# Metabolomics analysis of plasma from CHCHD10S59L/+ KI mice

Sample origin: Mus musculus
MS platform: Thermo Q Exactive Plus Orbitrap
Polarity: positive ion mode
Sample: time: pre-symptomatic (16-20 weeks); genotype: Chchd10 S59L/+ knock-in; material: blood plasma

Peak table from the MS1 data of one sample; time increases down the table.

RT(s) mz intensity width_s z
109 210.161 1.3e6 1 1
109 312.237 4.9e5 1 -
109 196.145 4.0e5 1 -
109 485.291 3.5e5 3 -
109 297.218 3.4e5 1 -
109 337.261 3.3e5 2 -
109 324.266 3.0e5 1 -
110 446.055 2.1e6 8 -
110 499.058 1.6e6 7 -
110 448.052 1.4e6 8 -
110 497.061 1.3e6 7 -
110 336.054 1.3e6 8 -
110 715.067 1.2e6 8 1
110 285.048 8.5e5 8 -
110 263.122 7.9e5 7 1
110 442.061 7.6e5 8 -
110 709.076 6.2e5 8 1
110 503.053 5.9e5 7 -
110 287.045 5.3e5 8 -
110 283.051 5.2e5 8 -
110 829.558 2.9e5 5 1
111 177.044 1.1e6 8 -
111 391.055 6.8e5 8 -
111 340.048 2.0e6 8 -
111 90.056 1.8e6 3 1
111 485.291 3.5e5 1 -
112 342.045 8.4e5 8 -
112 393.052 7.2e5 8 -
112 813.527 5.0e5 7 1
112 153.066 2.3e6 5 1
112 444.058 2.0e6 8 -
112 713.070 1.6e6 8 -
112 179.041 1.2e6 8 -
112 501.055 1.2e6 7 -
112 717.064 6.8e5 8 -
112 450.049 6.1e5 7 -
112 495.064 3.9e5 7 -
112 395.049 3.9e5 9 -
112 389.058 3.3e5 7 -
112 719.061 2.9e5 7 -
112 711.073 1.3e6 8 -
112 150.128 5.0e5 17 -
112 801.527 4.5e5 7 -
113 745.500 2.2e6 6 1
113 181.038 3.5e5 9 -
114 133.086 2.8e5 3 -
114 255.044 3.8e5 2 -
114 309.112 3.2e5 2 -
114 89.060 2.9e5 3 -
115 139.051 1.9e6 4 1
115 230.139 7.7e5 3 -
115 318.171 3.9e5 2 -
115 112.051 3.4e5 3 -
115 787.511 3.2e5 7 1
115 464.284 3.1e5 2 -
115 776.514 3.1e5 3 -
115 690.509 3.0e5 2 1
115 130.062 1.9e6 2 1
115 209.118 1.1e6 5 -
115 168.139 6.7e5 3 -
115 519.490 5.6e5 4 1
115 87.056 5.3e5 2 -
115 104.108 4.5e5 5 -
115 223.053 4.2e5 3 -
115 390.232 3.2e5 9 -
115 296.259 1.7e6 1 1
115 185.165 1.6e6 4 1
115 311.234 1.5e6 1 1
115 280.264 8.3e5 1 -
115 228.171 8.3e5 3 1
115 169.036 7.1e5 2 -
115 210.161 4.9e5 2 -
115 298.275 4.0e5 1 -
115 154.061 3.3e5 3 -
115 177.091 3.0e5 2 -
115 294.244 2.9e5 3 -
115 163.112 2.9e5 3 -
115 324.237 2.9e5 2 -
115 284.161 3.9e5 2 -
116 62.038 1.8e6 3 -
116 102.067 1.6e6 5 -
116 327.229 8.4e5 8 -
116 274.188 3.3e5 2 -
116 269.150 3.3e5 4 -
116 493.376 3.1e5 4 -
116 370.307 3.5e5 2 -
117 61.053 4.3e5 3 -
117 454.173 3.2e5 5 -
118 172.097 1.9e6 4 -
118 343.116 2.9e5 6 -
118 773.496 7.8e5 5 1
118 775.511 5.5e5 8 -
118 304.224 2.8e5 4 -
118 759.479 2.7e5 5 1
118 815.543 1.1e6 5 1
118 263.103 4.2e5 5 1
119 305.260 2.8e5 8 -
119 357.239 1.0e6 7 1
119 154.098 6.5e5 6 -
119 260.169 3.9e5 4 -
119 173.129 3.7e5 6 -
119 431.099 7.2e5 5 1
119 236.092 6.0e5 4 1
119 350.245 3.0e5 6 -
120 486.297 2.8e5 5 -
120 88.076 1.3e6 37 -
120 186.113 2.8e5 5 -
121 253.094 3.4e5 6 -
121 247.014 1.9e6 4 -
121 340.260 4.3e5 8 -
121 789.527 2.9e5 5 1
121 173.118 1.2e6 10 -
121 285.084 5.2e5 5 -
121 156.110 4.5e5 9 -
121 329.244 4.1e5 6 -
121 509.371 3.6e5 8 1
121 104.108 3.0e5 2 -
121 321.218 6.5e5 11 -
121 291.244 4.0e5 9 -
121 438.298 3.9e5 6 -
121 432.124 3.3e5 6 -
122 153.041 2.0e6 5 1
122 264.040 1.1e6 4 -
122 430.128 9.4e5 5 -
122 476.350 4.4e5 9 -
122 233.150 3.3e5 3 -
122 217.192 4.5e5 9 -
122 221.034 4.3e5 4 -
122 127.039 3.5e5 5 -
122 133.076 1.6e6 16 -
122 67.055 6.5e5 5 -
122 137.046 4.3e5 5 -
123 119.086 1.8e6 3 -
123 132.102 1.6e6 9 -
123 227.176 6.7e5 6 1
123 272.197 4.0e5 7 -
123 143.082 7.3e5 5 -
123 545.306 4.8e5 4 -
123 431.131 2.7e5 5 -
124 236.084 6.4e5 8 1
124 93.071 3.2e5 9 -
124 119.086 1.9e6 3 1
124 110.097 3.6e5 6 -
124 216.162 3.6e5 7 -
124 156.130 3.2e5 5 -
124 181.106 2.9e5 7 -
124 172.147 1.1e6 7 -
124 450.289 6.6e5 5 -
124 162.092 4.1e5 7 -
124 155.120 2.9e5 7 -
124 215.153 1.2e6 8 1
124 118.066 8.6e5 11 -
124 152.107 6.3e5 7 -
124 72.045 4.7e5 8 -
124 259.130 3.7e5 3 -
125 126.128 1.3e6 7 -
125 336.229 1.0e6 13 1
125 324.265 3.6e5 5 -
125 151.097 3.4e5 24 -
125 332.332 3.3e5 4 -
125 199.181 2.0e6 11 -
125 240.171 1.5e6 7 -
125 270.122 8.3e5 6 -
125 236.137 2.1e6 7 1
125 163.076 6.8e5 9 -
125 91.055 4.2e5 9 -
125 430.225 3.8e5 5 -
125 461.109 3.5e5 6 -
125 465.260 3.1e5 5 -
125 427.304 1.6e6 6 1
125 368.275 1.4e6 6 -
125 272.161 9.9e5 6 -
125 252.112 4.2e5 6 -
126 212.129 1.2e6 6 1
126 210.090 5.5e5 6 -
126 173.157 5.2e5 7 -
126 111.081 5.1e5 10 -
126 177.091 1.2e6 6 -
126 359.216 5.2e5 4 -
126 153.139 3.9e5 5 -
126 261.132 3.6e5 5 -
126 467.297 1.7e6 5 1
126 485.307 6.5e5 4 1
126 290.220 3.0e5 6 -
126 533.327 2.7e5 6 -
126 129.066 1.2e6 5 -
126 171.091 3.4e5 2 -
126 108.081 3.2e5 10 -
127 304.105 5.1e5 4 -
127 287.078 3.1e5 6 -
127 177.113 2.9e5 5 -
127 480.279 3.8e5 7 1
127 151.062 4.8e5 9 -
127 195.119 4.4e5 6 -
127 242.076 3.1e5 9 -
127 89.060 2.8e5 7 -
128 759.516 1.7e6 3 1
128 745.500 6.1e5 4 -
128 353.256 3.7e5 9 -
128 375.248 3.7e5 5 1
